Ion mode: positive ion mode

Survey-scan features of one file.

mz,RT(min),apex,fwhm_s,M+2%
480.421,17.22,1.3e2,28,-
530.439,17.22,1.2e2,6,-
383.326,17.22,7.7e1,15,-
741.617,17.22,6.9e1,11,-
436.368,17.22,6.8e1,4,-
694.540,17.22,6.6e1,5,-
1055.890,17.22,4.6e1,3,-
983.824,17.22,4.5e1,4,-
955.787,17.22,4.2e1,3,-
646.591,17.23,1.6e2,7,-
583.478,17.23,1.5e2,7,-
613.505,17.23,1.5e2,16,-
504.417,17.23,1.2e2,5,-
701.573,17.23,1.1e2,6,-
789.597,17.23,5.8e1,3,-
723.591,17.23,5.8e1,3,-
472.359,17.23,5.4e1,4,-
418.320,17.23,4.7e1,3,-
396.326,17.23,1.6e2,31,-
625.527,17.23,1.3e2,8,-
582.572,17.23,1.2e2,5,-
425.368,17.23,1.1e2,42,-
426.379,17.23,6.4e1,3,-
694.680,17.23,5.7e1,4,-
368.302,17.23,5.4e1,7,-
758.585,17.23,4.9e1,7,-
802.616,17.23,4.7e1,5,-
569.459,17.24,1.5e2,5,-
641.534,17.24,1.2e2,7,-
696.586,17.24,1.0e2,5,-
728.591,17.24,9.3e1,3,-
746.565,17.24,9.2e1,7,-
397.330,17.24,8.1e1,12,-
1009.845,17.24,4.2e1,6,-
541.436,17.25,1.4e2,10,-
452.392,17.25,1.4e2,52,-
539.507,17.25,1.2e2,3,-
678.652,17.25,1.0e2,11,-
313.229,17.25,6.6e1,11,-
745.590,17.25,6.6e1,4,-
367.302,17.25,6.5e1,4,-
921.712,17.25,6.2e1,4,-
692.674,17.25,6.2e1,4,-
790.578,17.25,6.0e1,3,-
385.288,17.25,5.6e1,3,-
368.293,17.25,5.5e1,7,-
674.504,17.25,5.1e1,4,-
637.551,17.26,1.5e2,6,-
424.356,17.26,1.4e2,32,-
415.293,17.26,1.3e2,52,-
607.498,17.26,1.2e2,3,-
399.309,17.26,8.4e1,6,-
467.408,17.27,1.6e2,9,-
509.455,17.27,1.5e2,8,-
439.382,17.27,1.5e2,31,-
638.528,17.27,9.5e1,3,-
1031.869,17.27,5.1e1,4,-
534.477,17.28,1.5e2,5,-
560.479,17.28,1.5e2,3,-
510.469,17.28,1.4e2,4,-
546.473,17.28,1.3e2,6,-
490.401,17.28,1.2e2,8,-
469.431,17.28,9.2e1,5,-
737.588,17.28,6.2e1,3,-
349.281,17.28,4.6e1,17,-
459.348,17.28,1.5e2,24,-
657.542,17.28,1.3e2,9,-
443.328,17.28,1.2e2,21,-
408.347,17.28,9.5e1,13,-
721.574,17.28,8.9e1,6,-
540.532,17.28,8.7e1,5,-
411.348,17.28,7.9e1,10,-
536.159,17.28,5.8e1,5,-
749.530,17.28,4.3e1,3,-
506.436,17.29,1.5e2,19,-
714.601,17.29,1.2e2,6,-
405.313,17.29,1.1e2,18,-
726.610,17.29,8.3e1,6,-
717.553,17.29,6.9e1,6,-
716.543,17.29,6.5e1,4,-
786.611,17.29,4.7e1,7,-
639.540,17.30,1.3e2,6,-
540.435,17.30,1.1e2,6,-
712.611,17.30,1.1e2,11,-
511.480,17.30,9.5e1,10,-
474.377,17.30,8.5e1,3,-
652.659,17.30,8.2e1,4,-
403.295,17.30,8.0e1,6,-
533.361,17.30,7.8e1,4,-
713.601,17.30,7.2e1,5,-
570.577,17.30,5.2e1,10,-
363.291,17.30,4.2e1,6,-
512.405,17.31,1.5e2,7,-
702.534,17.31,1.4e2,11,-
514.416,17.31,8.3e1,3,-
727.588,17.31,8.0e1,3,-
427.294,17.31,5.3e1,6,-
352.298,17.31,4.5e1,4,-
581.474,17.32,1.3e2,4,-
623.537,17.32,1.1e2,4,-
421.342,17.32,8.9e1,7,-
408.350,17.32,8.7e1,7,-
689.526,17.32,8.0e1,5,-
462.374,17.32,7.7e1,6,-
359.233,17.32,3.9e1,4,-
423.350,17.33,1.0e2,5,-
654.549,17.33,1.0e2,4,-
683.548,17.33,9.4e1,3,-
450.375,17.33,9.1e1,5,-
392.296,17.33,6.0e1,7,-
602.523,17.34,1.7e2,3,-
335.269,17.34,1.2e2,4,-
712.599,17.34,1.2e2,4,-
711.600,17.34,8.9e1,12,-
758.585,17.34,6.1e1,4,-
791.595,17.34,5.7e1,4,-
336.286,17.34,4.4e1,4,-
418.317,17.34,4.3e1,5,-
626.546,17.34,1.4e2,7,-
498.495,17.34,5.8e1,3,-
716.681,17.34,5.2e1,8,-
402.281,17.34,5.1e1,9,-
432.329,17.34,4.2e1,4,-
671.548,17.35,1.2e2,6,-
685.423,17.35,7.9e1,6,-
745.570,17.35,7.1e1,8,-
436.370,17.35,7.0e1,13,-
768.652,17.35,6.9e1,6,-
733.540,17.35,6.3e1,7,-
623.617,17.35,6.3e1,4,-
651.642,17.35,5.4e1,4,-
732.712,17.35,4.2e1,3,-
612.170,17.35,4.2e1,6,-
511.389,17.36,7.3e1,4,-
746.556,17.37,9.0e1,15,-
460.358,17.37,8.1e1,21,-
920.708,17.37,4.7e1,5,-
674.606,17.38,1.5e2,5,-
541.444,17.38,1.4e2,5,-
747.540,17.38,1.2e2,10,-
478.412,17.38,1.1e2,2,-
511.480,17.38,9.2e1,9,-
421.336,17.38,9.2e1,6,-
526.518,17.38,9.1e1,8,-
680.470,17.38,9.1e1,6,-
727.591,17.38,7.6e1,4,-
446.328,17.38,7.2e1,3,-
993.781,17.38,5.9e1,4,-
921.716,17.38,5.0e1,4,-
534.471,17.39,1.5e2,17,-
673.558,17.39,1.2e2,8,-
391.288,17.39,1.1e2,7,-
457.335,17.39,7.2e1,5,-
448.366,17.39,6.5e1,18,-
427.383,17.39,5.2e1,5,-
322.288,17.39,4.2e1,8,-
631.525,17.39,1.6e2,5,-
583.479,17.39,1.4e2,3,-
627.509,17.39,1.3e2,6,-
437.365,17.39,1.2e2,4,-
540.528,17.39,1.0e2,5,-
425.367,17.39,9.5e1,8,-
948.711,17.39,9.1e1,8,-
612.160,17.39,7.2e1,2,-
533.351,17.39,6.0e1,9,-
555.456,17.40,1.5e2,15,-
621.567,17.40,1.3e2,10,-
640.545,17.40,1.3e2,5,-
424.353,17.40,1.1e2,5,-
717.562,17.40,9.3e1,4,-
707.522,17.40,9.0e1,4,-
539.517,17.40,9.0e1,6,-
436.365,17.40,7.2e1,4,-
758.595,17.40,5.8e1,3,-
796.661,17.40,5.1e1,3,-
789.599,17.40,5.1e1,11,-
611.173,17.40,4.4e1,4,-
1001.850,17.40,3.7e1,6,-
662.612,17.41,1.4e2,9,-
904.685,17.41,1.2e2,5,-
654.562,17.41,1.1e2,7,-
462.379,17.41,9.0e1,8,-
909.653,17.41,8.4e1,5,-
488.383,17.41,8.0e1,10,-
790.597,17.41,6.9e1,9,-
692.676,17.41,6.8e1,3,-
688.662,17.41,6.6e1,5,-
691.647,17.41,6.4e1,5,-
560.482,17.42,1.6e2,11,-
495.435,17.42,1.6e2,4,-
459.343,17.42,1.5e2,7,-
555.448,17.42,1.4e2,7,-
504.424,17.42,1.3e2,10,-
395.326,17.42,1.1e2,31,-
490.411,17.42,1.0e2,8,-
721.580,17.42,6.9e1,4,-
500.392,17.42,6.8e1,5,-
666.669,17.42,6.2e1,5,-
760.579,17.42,5.9e1,8,-
354.281,17.42,5.3e1,6,-
